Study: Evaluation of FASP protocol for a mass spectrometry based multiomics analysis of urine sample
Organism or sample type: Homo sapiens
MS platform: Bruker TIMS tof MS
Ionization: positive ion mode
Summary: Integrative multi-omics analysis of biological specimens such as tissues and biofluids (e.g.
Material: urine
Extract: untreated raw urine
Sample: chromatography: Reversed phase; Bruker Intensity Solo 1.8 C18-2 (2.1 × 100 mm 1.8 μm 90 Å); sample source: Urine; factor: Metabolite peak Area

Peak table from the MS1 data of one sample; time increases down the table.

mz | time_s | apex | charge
338.337 | 3 | 3.0e3 | -
678.892 | 3 | 2.4e3 | -
826.845 | 3 | 2.1e3 | -
431.172 | 3 | 2.1e3 | -
279.225 | 3 | 5.7e3 | 1
441.291 | 3 | 5.5e3 | 1
349.302 | 3 | 4.4e3 | -
306.890 | 3 | 3.9e3 | -
453.154 | 3 | 3.4e3 | 1
746.878 | 3 | 2.3e3 | -
333.143 | 3 | 2.1e3 | -
277.210 | 3 | 1.9e3 | -
317.168 | 3 | 1.8e3 | -
257.147 | 3 | 1.7e3 | -
607.456 | 3 | 1.7e3 | -
669.170 | 3 | 9.0e3 | 1
307.256 | 3 | 8.8e3 | 1
601.184 | 3 | 6.9e3 | 1
777.112 | 3 | 6.2e3 | 1
359.214 | 3 | 5.4e3 | 1
913.085 | 3 | 5.3e3 | 1
474.933 | 3 | 4.9e3 | -
505.166 | 3 | 4.8e3 | 1
845.098 | 3 | 4.6e3 | 1
909.949 | 3 | 4.5e3 | -
299.157 | 3 | 4.3e3 | 1
1011.927 | 3 | 3.5e3 | -
533.197 | 3 | 3.3e3 | 1
321.271 | 3 | 3.1e3 | -
981.071 | 3 | 2.7e3 | 1
923.963 | 3 | 2.7e3 | -
275.142 | 3 | 2.6e3 | -
250.174 | 3 | 2.6e3 | -
361.229 | 3 | 2.4e3 | -
873.130 | 3 | 2.4e3 | -
345.234 | 3 | 2.3e3 | -
1045.921 | 3 | 2.3e3 | -
1049.058 | 3 | 2.2e3 | -
542.919 | 3 | 2.1e3 | -
1009.103 | 3 | 2.0e3 | -
1113.908 | 3 | 1.9e3 | -
1022.755 | 3 | 1.8e3 | -
305.152 | 3 | 1.7e3 | -
553.451 | 3 | 7.3e3 | 1
709.125 | 3 | 7.2e3 | 1
841.962 | 3 | 5.0e3 | -
463.296 | 3 | 4.9e3 | 1
875.955 | 3 | 4.7e3 | -
353.261 | 3 | 4.7e3 | -
737.156 | 3 | 4.6e3 | 1
135.001 | 3 | 4.6e3 | -
807.968 | 3 | 4.5e3 | -
569.445 | 3 | 3.8e3 | 1
773.975 | 3 | 3.6e3 | 2
943.941 | 3 | 3.5e3 | 1
381.292 | 3 | 3.4e3 | 1
83.020 | 3 | 3.4e3 | -
805.143 | 3 | 3.4e3 | 1
406.946 | 3 | 3.2e3 | -
855.976 | 3 | 3.0e3 | 2
571.426 | 3 | 3.0e3 | 1
821.984 | 3 | 2.9e3 | -
610.906 | 3 | 2.8e3 | -
507.322 | 3 | 2.7e3 | -
497.390 | 3 | 2.7e3 | 1
392.308 | 3 | 2.6e3 | -
304.296 | 3 | 2.5e3 | -
739.982 | 3 | 2.4e3 | -
394.323 | 3 | 2.3e3 | -
941.115 | 3 | 2.3e3 | -
567.430 | 3 | 2.2e3 | 1
842.463 | 3 | 2.2e3 | -
991.950 | 3 | 2.0e3 | -
441.145 | 3 | 1.9e3 | -
323.105 | 3 | 1.9e3 | -
910.450 | 3 | 1.8e3 | -
399.172 | 3 | 1.7e3 | -
277.137 | 3 | 3.4e3 | -
889.970 | 3 | 3.0e3 | 2
389.260 | 3 | 3.0e3 | 1
585.440 | 3 | 2.8e3 | 1
577.451 | 3 | 2.8e3 | 1
977.935 | 3 | 2.6e3 | 2
374.298 | 3 | 2.6e3 | -
787.990 | 3 | 2.5e3 | 2
425.130 | 3 | 2.4e3 | -
349.136 | 3 | 2.2e3 | -
1079.915 | 3 | 2.1e3 | -
908.816 | 3 | 2.1e3 | -
376.313 | 3 | 2.0e3 | -
341.261 | 3 | 1.9e3 | -
425.151 | 3 | 3.5e3 | 1
275.121 | 3 | 2.6e3 | -
319.183 | 3 | 2.2e3 | -
957.956 | 3 | 2.0e3 | 2
808.470 | 3 | 1.8e3 | -
724.866 | 3 | 1.7e3 | -
307.111 | 3 | 9.1e3 | 1
668.860 | 3 | 5.8e3 | -
805.835 | 3 | 4.4e3 | -
1145.267 | 3 | 3.1e3 | -
753.997 | 3 | 1.8e3 | -
876.456 | 3 | 1.8e3 | -
295.938 | 3 | 2.2e3 | -
737.348 | 3 | 6.2e3 | -
1212.750 | 3 | 4.6e3 | -
952.804 | 3 | 2.1e3 | -
907.313 | 4 | 8.1e3 | -
242.922 | 4 | 5.2e3 | -
1111.274 | 4 | 3.8e3 | -
420.879 | 4 | 3.0e3 | -
1009.794 | 4 | 3.0e3 | -
1156.095 | 4 | 2.5e3 | -
1179.259 | 4 | 2.5e3 | -
247.137 | 4 | 2.5e3 | -
446.881 | 4 | 2.3e3 | -
378.895 | 4 | 2.2e3 | -
1144.765 | 4 | 8.0e3 | 1
997.460 | 4 | 6.1e3 | -
941.808 | 4 | 3.9e3 | -
1133.433 | 4 | 2.7e3 | -
216.920 | 4 | 2.0e3 | -
929.474 | 4 | 4.8e3 | -
227.373 | 4 | 4.6e3 | -
91.979 | 4 | 2.4e3 | -
941.307 | 4 | 7.2e3 | 1
1020.122 | 4 | 5.8e3 | -
1246.743 | 4 | 5.6e3 | -
636.871 | 4 | 4.0e3 | -
1111.106 | 4 | 2.4e3 | -
352.892 | 4 | 2.2e3 | -
998.129 | 4 | 2.0e3 | -
447.266 | 4 | 1.9e3 | -
771.341 | 4 | 8.1e3 | 1
952.136 | 4 | 5.8e3 | -
1077.280 | 4 | 4.5e3 | 1
365.100 | 4 | 2.8e3 | -
669.362 | 4 | 2.0e3 | -
1020.791 | 4 | 1.9e3 | -
159.965 | 4 | 2.6e3 | -
929.808 | 4 | 2.6e3 | -
624.838 | 4 | 2.3e3 | -
907.146 | 4 | 2.3e3 | -
1224.081 | 4 | 1.8e3 | -
1043.119 | 4 | 2.7e3 | -
1280.737 | 4 | 2.3e3 | 1
833.811 | 4 | 2.2e3 | -
952.470 | 4 | 3.0e3 | -
277.100 | 4 | 2.2e3 | -
1201.419 | 4 | 2.2e3 | -
975.300 | 4 | 6.5e3 | -
442.863 | 4 | 4.8e3 | -
703.354 | 4 | 4.0e3 | -
1020.456 | 4 | 3.9e3 | -
403.239 | 4 | 2.8e3 | -
792.852 | 4 | 2.1e3 | -
844.803 | 4 | 2.0e3 | -
975.466 | 4 | 1.9e3 | -
861.487 | 4 | 1.9e3 | -
884.150 | 4 | 3.0e3 | -
444.859 | 4 | 1.9e3 | -
1009.293 | 4 | 5.8e3 | -
1088.109 | 4 | 4.0e3 | -
1065.781 | 4 | 2.9e3 | -
1179.761 | 4 | 2.9e3 | -
860.838 | 4 | 2.1e3 | -
1077.781 | 4 | 2.6e3 | -
1213.253 | 4 | 2.2e3 | -
1088.777 | 4 | 1.8e3 | -
704.857 | 5 | 4.8e3 | -
1111.774 | 5 | 3.5e3 | -
975.133 | 5 | 2.9e3 | -
1133.768 | 5 | 2.3e3 | -
1043.454 | 5 | 1.9e3 | -
997.795 | 5 | 3.2e3 | -
799.818 | 5 | 2.0e3 | -
1066.116 | 5 | 2.0e3 | -
1156.429 | 5 | 2.0e3 | -
1043.286 | 5 | 5.1e3 | -
217.101 | 5 | 2.3e3 | -
1065.447 | 5 | 4.8e3 | -
867.804 | 5 | 2.2e3 | -
1088.443 | 5 | 2.6e3 | -
692.824 | 5 | 2.4e3 | -
261.127 | 6 | 3.2e3 | -
289.121 | 6 | 1.8e3 | -
901.797 | 6 | 2.0e3 | -
760.810 | 6 | 2.0e3 | -
288.917 | 8 | 2.4e3 | -
397.289 | 23 | 1.9e3 | 1
441.314 | 29 | 2.1e3 | -
485.340 | 36 | 1.8e3 | 1
145.032 | 41 | 2.7e3 | -
205.021 | 41 | 2.4e3 | -
40.987 | 41 | 2.1e3 | -
189.044 | 42 | 2.9e3 | -
177.004 | 42 | 6.1e3 | -
161.027 | 42 | 2.0e3 | -
262.003 | 42 | 1.9e3 | -
145.015 | 43 | 8.8e3 | 1
